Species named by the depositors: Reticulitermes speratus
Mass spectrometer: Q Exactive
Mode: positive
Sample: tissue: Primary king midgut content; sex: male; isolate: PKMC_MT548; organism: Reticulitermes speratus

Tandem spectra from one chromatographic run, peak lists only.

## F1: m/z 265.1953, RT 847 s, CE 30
- vs [over 60%]: 97.0083 139.0732
- s [25 to 60%]: 84.9606 127.0730 139.0559
- m [5 to 25%]: 59.0500 78.9980 90.9775 109.9744 132.0448 163.0281 181.1020 222.9617 225.1025

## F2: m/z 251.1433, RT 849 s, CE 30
- vs [over 60%]: 125.0030
- s [25 to 60%]: 59.0501 97.0082 106.9927
- m [5 to 25%]: 78.9978 101.0603 149.0235 167.0489 209.1001 222.9612
- w [up to 5%]: 57.0706 80.9485 101.0969 139.0551

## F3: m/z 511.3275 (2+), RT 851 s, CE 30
- vs [over 60%]: 89.0605 133.0862
- s [25 to 60%]: 177.1126
- m [5 to 25%]: 73.0288 87.0446 89.1264 91.5937 101.7049 117.0916 124.0810 199.1251 221.1375 296.0600 338.7985

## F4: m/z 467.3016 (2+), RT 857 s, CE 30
- vs [over 60%]: 89.0606 133.0862
- s [25 to 60%]: 177.1125
- m [5 to 25%]: 73.0291 80.0554 87.0447 91.5909 102.0680 124.0811 149.1172 155.0992 199.1252 221.1388
- w [up to 5%]: 146.0943

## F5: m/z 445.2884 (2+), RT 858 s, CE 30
- vs [over 60%]: 89.0605 133.0863
- s [25 to 60%]: 177.1125
- m [5 to 25%]: 73.0292 80.0557 87.0446 90.0634 91.5936 102.0681 124.0811 149.1176 155.0993 359.0285
- w [up to 5%]: 107.0710

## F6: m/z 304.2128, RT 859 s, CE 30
- vs [over 60%]: 111.1174
- s [25 to 60%]: 69.0706
- m [5 to 25%]: 112.1206 199.1695

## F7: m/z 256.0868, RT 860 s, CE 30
- vs [over 60%]: 128.9505 130.9789 131.9738 174.0211
- s [25 to 60%]: 128.9872 145.9656 146.9610 156.0103 163.9765 186.9925 192.9772 228.2005
- m [5 to 25%]: 147.9796 163.0746

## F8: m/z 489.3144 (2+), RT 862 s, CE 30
- vs [over 60%]: 89.0606 133.0862
- s [25 to 60%]: 177.1125
- m [5 to 25%]: 73.0291 87.0446 90.0634 91.5910 91.5968 102.0681 107.0708 124.0807 131.0706 134.0900 149.1177

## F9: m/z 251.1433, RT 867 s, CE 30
- vs [over 60%]: 125.0031
- s [25 to 60%]: 59.0502 97.0083 106.9927
- m [5 to 25%]: 78.9978 101.0605 167.0511 209.1007 222.9618
- w [up to 5%]: 57.0707 149.0389

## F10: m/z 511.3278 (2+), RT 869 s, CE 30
- vs [over 60%]: 89.0605 133.0863
- s [25 to 60%]: 91.5923 177.1127
- m [5 to 25%]: 73.0292 87.0446 102.0681 124.0817 155.0988 171.2541 178.1163 340.9098 370.9175 578.8311

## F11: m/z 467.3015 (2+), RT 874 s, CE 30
- vs [over 60%]: 89.0605 133.0863
- s [25 to 60%]: 177.1126
- m [5 to 25%]: 73.0292 80.0553 87.0448 91.5943 102.0685 124.0811 149.1177 155.0992 199.1255
- w [up to 5%]: 134.0901 221.1386

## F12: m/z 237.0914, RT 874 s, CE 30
- vs [over 60%]: 125.0030 152.9978
- s [25 to 60%]: 97.0083 106.9926 134.9871
- m [5 to 25%]: 78.9977 111.0237 111.9847 130.9793 149.0239 167.0498 174.0219 177.0342 195.0451

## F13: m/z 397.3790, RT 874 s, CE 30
- vs [over 60%]: 90.9771 91.5925 335.2973
- s [25 to 60%]: 50.4234 51.4005 51.4072 51.8046 67.6169 71.8306 81.4906 83.5737 102.8398 380.1362

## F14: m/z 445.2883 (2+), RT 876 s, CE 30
- vs [over 60%]: 89.0605 133.0863
- s [25 to 60%]: 177.1124
- m [5 to 25%]: 73.0292 80.0553 87.0446 91.5932 102.0681 107.0706 149.1178
- w [up to 5%]: 221.1388

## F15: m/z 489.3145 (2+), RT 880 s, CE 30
- vs [over 60%]: 89.0605 133.0864
- s [25 to 60%]: 177.1123
- m [5 to 25%]: 73.0290 80.0552 87.0450 91.5914 102.0686 124.0803 131.0707 155.0990
- w [up to 5%]: 149.1183 221.1398 221.6400

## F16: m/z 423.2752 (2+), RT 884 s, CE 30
- vs [over 60%]: 89.0606 133.0863
- m [5 to 25%]: 90.9774 91.5906 102.0681 127.1123 149.0241 177.1123 219.9031 236.9109 277.9448 305.8602 400.7882 409.4160

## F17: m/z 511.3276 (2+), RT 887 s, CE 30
- vs [over 60%]: 89.0605 133.0862
- s [25 to 60%]: 91.5937 177.1126
- m [5 to 25%]: 73.0290 80.0552 87.0447 102.0684 155.0995 221.1378 323.5880 339.7354 573.5804 721.6829

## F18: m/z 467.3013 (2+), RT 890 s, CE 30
- vs [over 60%]: 89.0605 133.0863
- m [5 to 25%]: 73.0291 80.0551 87.0450 102.0677 124.0810 155.0994 177.1126 221.1385
- w [up to 5%]: 91.5906 134.0899 149.1178

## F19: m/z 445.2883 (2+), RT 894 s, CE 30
- vs [over 60%]: 89.0606 133.0863
- s [25 to 60%]: 177.1124
- m [5 to 25%]: 73.0292 80.0554 87.0446 91.5952 102.0681 124.0818 131.0703 146.0938 149.1179 155.0992 359.0277

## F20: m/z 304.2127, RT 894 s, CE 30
- vs [over 60%]: 111.1174
- s [25 to 60%]: 69.0707
- m [5 to 25%]: 112.1206 199.1695

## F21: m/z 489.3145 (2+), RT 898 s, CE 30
- vs [over 60%]: 89.0605 133.0863
- s [25 to 60%]: 177.1125
- m [5 to 25%]: 73.0291 80.0554 87.0448 91.5948 102.0683 124.0812 155.0995 199.1256
- w [up to 5%]: 146.0944 164.1053 221.1384

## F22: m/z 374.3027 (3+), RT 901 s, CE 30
- vs [over 60%]: 374.3033
- m [5 to 25%]: 84.6281 90.9771 91.5941 103.9620 115.0395 187.2870 250.9002 258.8659 301.6122 308.9003 720.8528 865.7990 978.7460

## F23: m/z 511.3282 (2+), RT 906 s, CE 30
- vs [over 60%]: 89.0605 133.0864
- s [25 to 60%]: 87.0445 177.1126
- m [5 to 25%]: 73.0291 90.0637 91.5903 91.5962 124.0811 188.0116 379.2377 431.3273 471.5063 678.0549

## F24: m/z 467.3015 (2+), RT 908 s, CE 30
- vs [over 60%]: 89.0605 133.0863
- s [25 to 60%]: 177.1121
- m [5 to 25%]: 73.0290 80.0552 87.0451 91.5935 102.0681 124.0811 134.0884 149.1174 155.0996 199.1252 221.1386

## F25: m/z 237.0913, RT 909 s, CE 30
- vs [over 60%]: 125.0030 152.9978
- s [25 to 60%]: 97.0082 106.9926 134.9872
- m [5 to 25%]: 78.9978 90.9772 111.0238 111.9849 130.9794 149.0235 167.0500 177.0341 195.0451

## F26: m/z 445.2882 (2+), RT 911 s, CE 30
- vs [over 60%]: 89.0606 133.0863
- s [25 to 60%]: 177.1124
- m [5 to 25%]: 73.0289 80.0553 87.0449 90.0635 102.0682 107.0710 124.0813 146.0942 155.0986 199.1245 359.0302

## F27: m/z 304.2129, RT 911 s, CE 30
- vs [over 60%]: 111.1174
- s [25 to 60%]: 69.0707
- m [5 to 25%]: 112.1207 199.1696

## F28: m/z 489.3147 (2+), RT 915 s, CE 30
- vs [over 60%]: 89.0605 133.0863
- s [25 to 60%]: 177.1126
- m [5 to 25%]: 73.0290 80.0552 87.0446 90.0636 91.5897 91.5956 102.0681 124.0811 149.1176 199.1255
- w [up to 5%]: 221.1383

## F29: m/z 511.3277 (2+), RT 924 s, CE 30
- vs [over 60%]: 89.0605 133.0862
- m [5 to 25%]: 73.0290 80.0554 87.0450 91.5907 91.5962 102.0682 124.0812 144.2361 177.1124 538.2314 595.9161 932.7480

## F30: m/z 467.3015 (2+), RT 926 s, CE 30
- vs [over 60%]: 89.0606 133.0864
- s [25 to 60%]: 177.1127
- m [5 to 25%]: 73.0292 80.0553 87.0449 102.0681 124.0812 134.0896 146.0945 149.1171 155.0994 221.1392 283.1765

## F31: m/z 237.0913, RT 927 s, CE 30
- vs [over 60%]: 106.9926 125.0030 152.9978
- s [25 to 60%]: 97.0083 134.9873
- m [5 to 25%]: 111.0238 111.9851 130.9795 149.0240 156.0111 167.0500 174.0213 177.0341 195.0451

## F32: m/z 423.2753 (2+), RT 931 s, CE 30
- vs [over 60%]: 89.0604 133.0861
- s [25 to 60%]: 91.5909 177.1125
- m [5 to 25%]: 73.8999 80.0552 87.0444 102.0681 128.4123 133.0772 149.0234 164.6169 350.2025 451.1806

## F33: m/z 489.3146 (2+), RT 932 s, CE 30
- vs [over 60%]: 89.0605 133.0863
- m [5 to 25%]: 73.0290 80.0554 87.0448 91.5913 102.0681 124.0810 131.0706 149.1176 155.0993 177.1124 221.1388
- w [up to 5%]: 90.0637

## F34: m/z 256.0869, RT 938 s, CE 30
- vs [over 60%]: 128.9512 174.0213
- s [25 to 60%]: 130.9792 131.9742 145.9659 146.9610 163.9766 239.1474
- m [5 to 25%]: 156.0111 163.0755 184.4143 186.9937 189.9802 242.2457

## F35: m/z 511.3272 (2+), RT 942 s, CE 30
- vs [over 60%]: 89.0606 133.0863
- m [5 to 25%]: 73.0289 80.0553 87.0447 91.5941 102.0683 103.5047 124.0812 136.9371 146.8031 177.1126 265.5277 773.5117

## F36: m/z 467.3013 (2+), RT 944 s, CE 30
- vs [over 60%]: 89.0605 133.0862
- s [25 to 60%]: 177.1124
- m [5 to 25%]: 73.0290 80.0552 87.0448 91.5913 102.0679 124.0811 149.1179 221.1393
- w [up to 5%]: 155.0990 199.1263 283.1743

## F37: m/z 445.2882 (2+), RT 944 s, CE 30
- vs [over 60%]: 89.0605 133.0862
- m [5 to 25%]: 80.0554 87.0447 90.0637 91.5906 91.5965 102.0683 124.0805 149.1174 155.0996 177.1123 221.1389 359.0299

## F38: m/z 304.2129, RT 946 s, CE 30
- vs [over 60%]: 111.1174
- s [25 to 60%]: 69.0706
- m [5 to 25%]: 112.1206 199.1695

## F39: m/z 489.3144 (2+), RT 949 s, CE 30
- vs [over 60%]: 89.0606 133.0863
- s [25 to 60%]: 177.1124
- m [5 to 25%]: 73.0292 73.0654 80.0553 87.0449 102.0681 124.0809 149.1176 155.0995 199.1261 221.1395
- w [up to 5%]: 116.1200

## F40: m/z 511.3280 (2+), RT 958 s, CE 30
- vs [over 60%]: 89.0605 133.0863
- s [25 to 60%]: 91.5937 177.1125
- m [5 to 25%]: 73.0290 80.0553 87.0446 112.6153 124.0811 146.0940 213.2855 433.7042 441.3080 744.1730

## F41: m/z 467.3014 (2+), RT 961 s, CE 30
- vs [over 60%]: 89.0605 133.0862
- s [25 to 60%]: 177.1125
- m [5 to 25%]: 73.0292 80.0553 87.0449 90.0639 91.5948 102.0680 124.0810 149.1179 155.0999 221.1385 415.3203

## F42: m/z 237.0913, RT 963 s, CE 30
- vs [over 60%]: 106.9926 125.0030 152.9977
- s [25 to 60%]: 97.0083 134.9871
- m [5 to 25%]: 78.9977 111.0239 111.9850 130.9790 149.0239 149.0395 167.0501 177.0337 195.0442

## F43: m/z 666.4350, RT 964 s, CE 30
- vs [over 60%]: 184.0735

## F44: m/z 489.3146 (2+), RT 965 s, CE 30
- vs [over 60%]: 89.0605 133.0863
- s [25 to 60%]: 177.1123
- m [5 to 25%]: 73.0290 80.0552 87.0449 91.5920 102.0681 124.0809 131.0706 134.0899 149.1171 155.0999 221.1399

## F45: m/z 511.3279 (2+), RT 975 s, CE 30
- vs [over 60%]: 89.0605 133.0863
- m [5 to 25%]: 87.0444 91.5898 91.5957 102.0679 102.5696 124.0820 134.0902 155.0994 177.1124 221.1403 281.0670 883.5897

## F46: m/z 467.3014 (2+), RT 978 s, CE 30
- vs [over 60%]: 89.0606 133.0863
- s [25 to 60%]: 177.1125
- m [5 to 25%]: 73.0291 80.0554 87.0446 91.5950 102.0681 124.0812 134.0894 149.1173 155.0994 199.1264 221.1384

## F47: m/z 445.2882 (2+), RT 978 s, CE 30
- vs [over 60%]: 89.0605 133.0863
- s [25 to 60%]: 177.1123
- m [5 to 25%]: 73.0290 80.0553 87.0446 91.5937 102.0680 107.0708 124.0812 155.0992 199.1256 221.1382 359.0282

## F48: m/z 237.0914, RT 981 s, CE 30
- vs [over 60%]: 125.0030 152.9978
- s [25 to 60%]: 97.0082 106.9926 134.9872
- m [5 to 25%]: 78.9977 111.0243 111.9848 149.0237 167.0498 174.0214 177.0342 179.1433 195.0448

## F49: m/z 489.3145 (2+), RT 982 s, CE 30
- vs [over 60%]: 89.0605 133.0863
- s [25 to 60%]: 177.1128
- m [5 to 25%]: 73.0291 80.0551 87.0449 91.5912 102.0680 107.0710 124.0810 134.0895 149.1180 155.0992 221.1387

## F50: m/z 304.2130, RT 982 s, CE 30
- vs [over 60%]: 111.1174
- s [25 to 60%]: 69.0707
- m [5 to 25%]: 112.1207 199.1696

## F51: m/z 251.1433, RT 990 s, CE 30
- vs [over 60%]: 125.0030
- s [25 to 60%]: 59.0502 97.0082 106.9926
- m [5 to 25%]: 78.9978 101.0602 139.0547 149.0241 149.0387 167.0509 209.0991 222.9614
- w [up to 5%]: 57.0708 101.0970

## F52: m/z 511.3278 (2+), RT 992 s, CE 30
- vs [over 60%]: 89.0605 133.0863
- s [25 to 60%]: 91.5933 177.1125
- m [5 to 25%]: 73.0291 87.0446 102.0683 122.0715 155.0992 175.0971 221.1396 238.9377 386.5594 588.3914

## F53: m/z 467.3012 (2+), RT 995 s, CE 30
- vs [over 60%]: 89.0606 133.0863
- s [25 to 60%]: 177.1124
- m [5 to 25%]: 73.0291 80.0552 87.0449 91.5914 102.0681 124.0811 146.0942 149.1179 155.0993 221.1385
- w [up to 5%]: 131.0703

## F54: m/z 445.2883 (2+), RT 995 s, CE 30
- vs [over 60%]: 89.0605 133.0864
- s [25 to 60%]: 177.1129
- m [5 to 25%]: 73.0290 80.0552 87.0447 91.5927 102.0681 124.0809 146.0942 149.1176 155.0989 164.1049 221.1390

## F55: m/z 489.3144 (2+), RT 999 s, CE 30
- vs [over 60%]: 89.0605 133.0862
- s [25 to 60%]: 177.1123
- m [5 to 25%]: 73.0290 80.0551 87.0448 90.0637 91.5935 102.0681 124.0810 149.1174 155.0988 199.1251 221.1392

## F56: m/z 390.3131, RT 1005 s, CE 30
- vs [over 60%]: 149.0236
- m [5 to 25%]: 57.0708 71.0863 167.0343 191.0708 209.0815

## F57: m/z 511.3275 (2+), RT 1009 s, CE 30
- vs [over 60%]: 89.0606 133.0863
- s [25 to 60%]: 177.1118
- m [5 to 25%]: 80.0553 87.0448 91.5897 91.5949 92.9163 102.0684 149.1179 179.5253 369.9898 597.3668 639.5956

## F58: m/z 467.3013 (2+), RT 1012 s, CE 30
- vs [over 60%]: 89.0605 133.0863
- m [5 to 25%]: 73.0290 87.0448 102.0684 131.0706 155.0996 177.1123 221.1390 283.1758 467.2966
- w [up to 5%]: 91.5919 146.0939 149.1177

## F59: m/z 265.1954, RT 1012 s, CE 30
- vs [over 60%]: 97.0083 127.0733 139.0730
- s [25 to 60%]: 84.9605 139.0552 163.0282
- m [5 to 25%]: 59.0501 87.0449 90.9771 102.9707 135.0032 181.1019 219.1760 225.1022

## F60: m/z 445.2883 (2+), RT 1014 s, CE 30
- vs [over 60%]: 89.0606 133.0863
- s [25 to 60%]: 177.1129
- m [5 to 25%]: 73.0290 80.0554 87.0447 87.0809 91.5924 102.0679 124.0817 131.0708 149.1178 155.0993 359.0272
